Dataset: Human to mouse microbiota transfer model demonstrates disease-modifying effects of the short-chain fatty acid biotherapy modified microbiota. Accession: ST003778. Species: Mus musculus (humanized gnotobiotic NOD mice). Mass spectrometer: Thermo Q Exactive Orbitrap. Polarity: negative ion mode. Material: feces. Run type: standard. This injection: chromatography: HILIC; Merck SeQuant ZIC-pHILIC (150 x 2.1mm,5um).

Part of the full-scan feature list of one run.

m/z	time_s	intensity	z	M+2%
187.061	814	3.5e4	-	-
100.994	815	6.3e4	-	-
671.788	815	3.5e4	-	-
208.109	816	4.8e4	-	-
709.736	816	4.4e4	-	-
667.747	816	3.9e4	-	-
391.843	816	3.5e4	-	-
553.797	817	1.6e5	-	-
740.731	817	5.8e4	-	-
752.739	817	4.8e4	-	-
475.817	817	4.7e4	-	-
532.804	817	4.4e4	-	-
329.882	817	3.4e4	-	-
418.357	818	6.8e4	-	-
651.776	818	6.0e4	-	-
1008.650	818	3.9e4	-	-
145.077	818	3.4e4	-	-
238.889	818	3.3e4	-	-
119.035	818	3.3e4	-	-
656.754	819	4.6e4	-	-
565.825	819	4.6e4	-	-
447.833	819	1.9e5	-	-
924.672	819	1.2e5	-	-
114.987	819	1.1e5	-	-
440.887	819	1.1e5	-	-
1030.636	819	6.0e4	-	-
554.834	819	4.1e4	-	-
314.031	819	3.7e4	-	-
835.691	819	3.4e4	-	-
143.035	820	1.0e5	-	-
587.802	820	7.1e4	-	-
345.878	820	6.6e4	-	-
617.774	820	6.4e4	-	-
303.904	820	6.4e4	-	-
458.828	821	1.5e5	-	-
375.868	821	1.2e5	-	-
246.898	821	1.1e5	-	-
821.714	821	5.4e4	-	-
346.056	821	5.1e4	-	-
101.024	821	4.6e4	-	-
338.860	821	4.6e4	-	-
322.862	821	4.5e4	-	-
91.040	821	4.0e4	-	-
230.936	821	3.4e4	-	-
373.858	822	4.6e4	-	-
248.895	822	4.0e4	-	-
238.108	822	3.7e4	-	-
609.788	823	1.5e5	-	-
573.794	823	1.0e5	-	-
118.952	823	7.7e4	-	-
100.993	823	6.5e4	-	-
634.764	823	6.5e4	-	-
353.889	823	5.2e4	-	-
401.050	823	4.9e4	-	-
138.970	823	4.3e4	-	-
105.936	823	4.1e4	-	-
504.826	823	3.5e4	-	-
241.217	823	3.3e4	-	-
840.698	824	1.2e5	-	-
545.813	824	7.1e4	-	-
356.884	824	6.5e4	-	-
497.807	824	6.3e4	-	-
701.751	824	6.2e4	-	-
743.736	824	5.8e4	-	-
402.872	824	5.6e4	-	-
595.787	824	5.4e4	-	-
250.921	824	5.2e4	-	-
754.732	824	4.3e4	-	-
403.861	824	3.5e4	-	-
433.041	825	1.0e5	-	-
345.379	825	9.3e4	-	-
584.793	825	7.8e4	-	-
796.720	825	7.7e4	-	-
136.986	825	6.5e4	-	-
534.821	825	6.2e4	-	-
383.858	825	6.0e4	-	-
637.773	825	5.3e4	-	-
294.921	825	4.2e4	-	-
294.886	825	3.9e4	-	-
111.009	825	3.8e4	-	-
704.759	825	3.7e4	-	-
467.829	826	1.8e5	-	-
470.837	826	1.7e5	-	-
368.870	826	1.4e5	-	-
372.859	826	1.3e5	-	-
124.001	826	8.0e4	-	-
732.740	826	6.9e4	-	-
765.724	826	6.0e4	-	-
188.931	826	5.3e4	-	-
363.860	826	4.3e4	-	-
121.041	826	3.5e4	-	-
199.981	826	3.2e4	-	-
425.842	827	1.3e5	1	-
333.886	827	1.1e5	-	-
478.831	827	1.1e5	-	-
818.707	827	8.6e4	-	-
752.732	827	5.4e4	-	-
312.393	827	5.3e4	-	-
381.868	827	4.7e4	-	-
156.936	827	4.4e4	-	-
698.744	827	4.2e4	-	-
503.823	828	2.0e5	-	-
492.832	828	9.7e4	-	-
286.891	828	8.7e4	-	-
436.843	828	6.6e4	-	-
670.757	828	5.9e4	-	-
166.047	828	4.1e4	-	-
396.859	828	4.0e4	-	-
540.810	829	1.1e5	-	-
336.890	829	7.1e4	-	-
654.785	829	4.8e4	-	-
598.795	829	4.5e4	-	-
439.846	830	7.2e4	-	-
517.804	830	6.7e4	-	-
395.853	830	6.6e4	-	-
100.978	830	6.3e4	-	-
100.975	830	6.0e4	-	-
115.024	830	4.7e4	-	-
880.698	830	4.4e4	-	-
679.501	830	3.6e4	-	-
115.020	831	1.7e5	-	-
103.999	831	1.5e5	-	-
626.775	831	8.7e4	-	-
690.756	831	8.0e4	-	-
740.730	831	6.7e4	-	-
746.746	831	4.7e4	-	-
1030.638	831	4.4e4	-	-
860.695	831	4.3e4	-	-
707.764	831	4.3e4	-	-
417.975	831	4.3e4	-	-
352.894	831	4.0e4	-	-
116.011	831	3.8e4	-	-
768.725	832	5.9e4	-	-
858.698	832	5.6e4	-	-
428.859	832	5.5e4	-	-
776.721	832	4.6e4	-	-
190.944	832	3.4e4	-	-
325.904	832	3.4e4	-	-
511.810	833	7.9e4	-	-
531.810	833	7.5e4	-	-
365.375	833	7.0e4	-	-
693.764	833	4.8e4	-	-
140.072	833	3.6e4	-	-
520.811	834	1.3e5	-	-
468.828	834	5.7e4	-	-
247.918	834	5.5e4	-	-
729.733	834	5.1e4	-	-
1036.645	834	4.4e4	-	-
1008.651	834	4.8e4	-	-
415.847	834	3.8e4	-	-
154.087	834	3.5e4	-	-
648.769	835	6.4e4	-	-
632.795	835	5.9e4	-	-
651.776	835	5.4e4	-	-
418.861	835	4.9e4	-	-
656.751	835	4.8e4	-	-
395.352	835	3.8e4	-	-
726.741	835	3.5e4	-	-
754.729	835	3.3e4	-	-
187.025	836	1.4e5	-	-
319.879	836	4.4e4	-	-
618.801	836	4.1e4	-	-
348.036	836	4.0e4	-	-
329.882	836	4.0e4	-	-
363.860	836	3.6e4	-	-
676.755	836	3.4e4	-	-
810.719	836	3.2e4	-	-
564.792	837	8.5e4	-	-
709.736	837	5.7e4	-	-
762.716	837	5.0e4	-	-
489.825	837	4.4e4	-	-
373.859	837	3.8e4	-	-
280.904	839	4.3e4	-	-
874.687	839	4.2e4	-	-
788.730	839	3.9e4	-	-
474.836	839	3.6e4	-	-
98.025	839	3.4e4	-	-
581.782	840	5.3e4	-	-
634.766	840	4.1e4	-	-
896.667	840	3.9e4	-	-
790.706	840	3.8e4	-	-
403.861	840	3.4e4	-	-
902.681	841	3.3e4	-	-
442.856	841	3.1e4	-	-
414.847	842	1.9e5	-	-
623.769	842	4.7e4	-	-
701.749	842	4.1e4	-	-
815.700	843	3.6e4	-	-
542.806	844	6.5e4	-	-
802.738	844	4.4e4	-	-
495.836	844	4.3e4	-	-
687.747	844	3.5e4	-	-
300.896	844	3.5e4	-	-
138.970	844	3.4e4	-	-
413.834	844	3.3e4	-	-
614.765	845	4.9e4	-	-
618.806	845	3.6e4	-	-
526.835	846	4.0e4	-	-
668.767	846	3.8e4	-	-
165.041	846	3.2e4	-	-
320.902	847	4.9e4	-	-
646.773	847	4.6e4	-	-
574.792	847	3.4e4	-	-
554.298	849	3.6e4	-	-
453.830	850	4.2e4	-	-
144.971	850	3.8e4	-	-
362.856	851	3.5e4	-	-
100.974	852	5.5e4	-	-
203.055	852	3.4e4	-	-
603.771	853	5.3e4	-	-
664.740	853	3.3e4	-	-
654.787	853	3.2e4	-	-
100.978	854	5.2e4	-	-
217.048	854	4.4e4	-	-
87.045	855	1.0e5	-	-
100.997	855	5.7e4	-	-
186.972	856	3.2e4	-	-
153.028	857	7.3e4	-	-
215.029	857	3.9e4	-	-
193.021	860	4.5e4	-	-
195.051	861	5.3e4	-	-
212.033	861	4.3e4	-	-
258.992	861	3.9e4	-	-
298.985	861	3.8e4	-	-
364.956	862	4.8e4	-	-
305.983	863	5.6e4	-	-
132.050	864	5.3e4	-	-
178.999	865	1.6e5	-	-
200.019	865	1.3e5	-	-
317.431	865	4.4e4	-	-
100.993	865	3.5e4	-	-
241.033	866	5.8e4	-	-
350.417	866	3.3e4	-	-
240.012	867	9.0e4	-	-
262.019	867	5.8e4	-	-
411.947	867	3.8e4	-	-
357.081	867	3.7e4	-	-
403.399	867	3.3e4	-	-
179.034	867	3.2e4	-	-
345.976	869	3.4e4	-	-
173.046	870	3.4e4	-	-
370.414	870	3.3e4	-	-
196.025	871	7.1e4	-	-
247.918	871	3.4e4	-	-
340.871	872	3.5e4	-	-
180.926	873	1.2e5	-	-
261.137	873	5.8e4	-	-
182.923	874	6.7e4	-	-
111.009	874	3.6e4	-	-
435.845	874	3.4e4	-	-
140.934	874	3.3e4	-	-
158.944	875	4.0e4	-	-
248.895	875	3.9e4	-	-
765.724	875	3.2e4	-	-
626.777	877	3.5e4	-	-
330.880	878	3.3e4	-	-
99.045	879	1.2e5	-	-
178.018	880	1.9e5	-	-
225.052	880	7.0e4	-	-
403.862	880	3.3e4	-	-
336.894	882	3.3e4	-	-
200.000	883	3.9e4	-	-
614.765	883	3.2e4	-	-
300.895	884	4.0e4	-	-
419.827	884	3.2e4	-	-
385.898	885	4.8e4	-	-
476.893	886	5.1e4	-	-
100.993	886	4.2e4	-	-
410.921	886	4.1e4	-	-
376.945	887	7.6e4	-	-
310.974	887	7.0e4	-	-
332.916	887	5.9e4	-	-
416.937	887	5.3e4	-	-
335.924	887	3.5e4	-	-
522.901	887	3.4e4	-	-
198.992	887	3.2e4	-	-
270.981	888	9.6e4	-	-
482.909	888	6.1e4	-	-
388.906	888	3.3e4	-	-
441.888	888	3.2e4	-	-
292.897	888	3.2e4	-	-
205.009	889	8.5e4	-	-
152.002	889	7.4e4	-	-
438.880	889	4.4e4	-	-
435.872	890	4.4e4	-	-
352.913	890	4.3e4	-	-
405.893	890	3.9e4	-	-
446.866	890	3.4e4	-	-
100.978	892	3.8e4	-	-
247.918	893	3.7e4	-	-
171.103	897	3.7e4	-	-
159.066	897	3.5e4	-	-
576.803	897	3.3e4	-	-
646.773	897	3.3e4	-	-
595.786	898	3.4e4	-	-
171.066	898	3.2e4	-	-
100.996	899	5.0e4	-	-
570.785	899	4.1e4	-	-
182.046	899	3.4e4	-	-
561.784	900	5.9e4	-	-
592.779	900	3.4e4	-	-
219.051	902	4.9e4	-	-
141.017	903	3.7e4	-	-
101.024	904	9.5e4	-	-
180.060	904	3.8e4	-	-
113.024	905	1.3e5	-	-
100.978	905	3.5e4	-	-
623.767	905	3.4e4	-	-
296.885	905	3.3e4	-	-
242.052	906	1.6e5	-	-
89.024	906	1.4e5	-	-
87.045	906	6.7e4	-	-
341.108	906	6.3e4	-	-
129.067	907	1.6e5	-	-
614.764	907	4.4e4	-	-
534.255	907	3.3e4	-	-
260.980	908	4.2e4	-	-
142.051	908	3.7e4	-	-
489.824	908	3.3e4	-	-
161.046	909	1.4e5	-	-
119.035	909	9.9e4	-	-
258.982	909	4.4e4	-	-
109.029	911	7.3e4	-	-
533.253	912	1.2e5	-	-
531.255	912	1.0e5	-	-
100.992	912	3.8e4	-	-
140.919	913	1.4e5	-	-
345.878	913	3.2e4	-	-
142.917	915	1.4e5	-	-
600.764	916	6.3e4	-	-
178.815	916	4.0e4	-	-
373.885	916	3.5e4	-	-
336.891	917	4.1e4	-	-
537.287	917	3.3e4	-	-
403.862	917	3.2e4	-	-
606.073	920	4.1e4	-	-
611.758	920	3.6e4	-	-
728.716	921	3.4e4	-	-
664.740	922	3.3e4	-	-
405.846	924	1.4e5	-	-
319.878	924	5.8e4	-	-
244.059	924	5.5e4	-	-
100.992	924	3.3e4	-	-
289.389	926	3.5e4	-	-
489.823	926	3.1e4	-	-
453.831	927	4.8e4	-	-
581.782	927	4.7e4	-	-
439.847	928	3.9e4	-	-
471.070	929	3.2e4	-	-
387.088	931	4.3e4	-	-
100.992	931	4.2e4	-	-
94.987	931	3.4e4	-	-
365.106	932	1.5e5	1	-
570.785	934	4.6e4	-	-
383.858	934	4.1e4	-	-
539.796	935	4.2e4	-	-
345.129	935	3.9e4	-	-
734.728	936	3.2e4	-	-
672.722	939	3.2e4	-	-
550.788	939	7.3e4	-	-
370.060	939	4.5e4	-	-
578.773	940	5.1e4	-	-
247.913	941	4.8e4	-	-
611.758	941	4.4e4	-	-
389.873	941	3.2e4	-	-
117.019	942	1.7e5	-	-
614.765	942	3.3e4	-	-
573.797	943	3.9e4	-	-
368.838	943	3.7e4	-	-
309.385	943	3.4e4	-	-
519.797	943	3.3e4	-	-
422.835	944	1.1e5	-	-
455.820	944	9.9e4	-	-
100.992	944	3.6e4	-	-
342.370	944	3.3e4	-	-
617.772	945	3.7e4	-	-
147.030	946	7.3e4	-	-
717.723	946	3.4e4	-	-
380.848	947	5.2e4	-	-
325.876	947	4.1e4	-	-
586.760	947	3.4e4	-	-
508.802	948	7.4e4	-	-
296.885	948	3.4e4	-	-
525.791	949	5.1e4	-	-
461.816	949	5.0e4	-	-
227.916	949	4.5e4	-	-
439.848	949	4.1e4	-	-
645.761	949	3.6e4	-	-
475.816	950	8.9e4	-	-
489.823	950	3.6e4	-	-
100.974	951	3.7e4	-	-
466.816	952	4.4e4	-	-
100.978	952	4.1e4	-	-
728.716	953	4.5e4	-	-
363.860	953	4.1e4	-	-
156.952	953	3.4e4	-	-
572.758	954	3.5e4	-	-
100.998	954	3.4e4	-	-
308.061	955	5.2e4	-	-
100.994	956	3.8e4	-	-
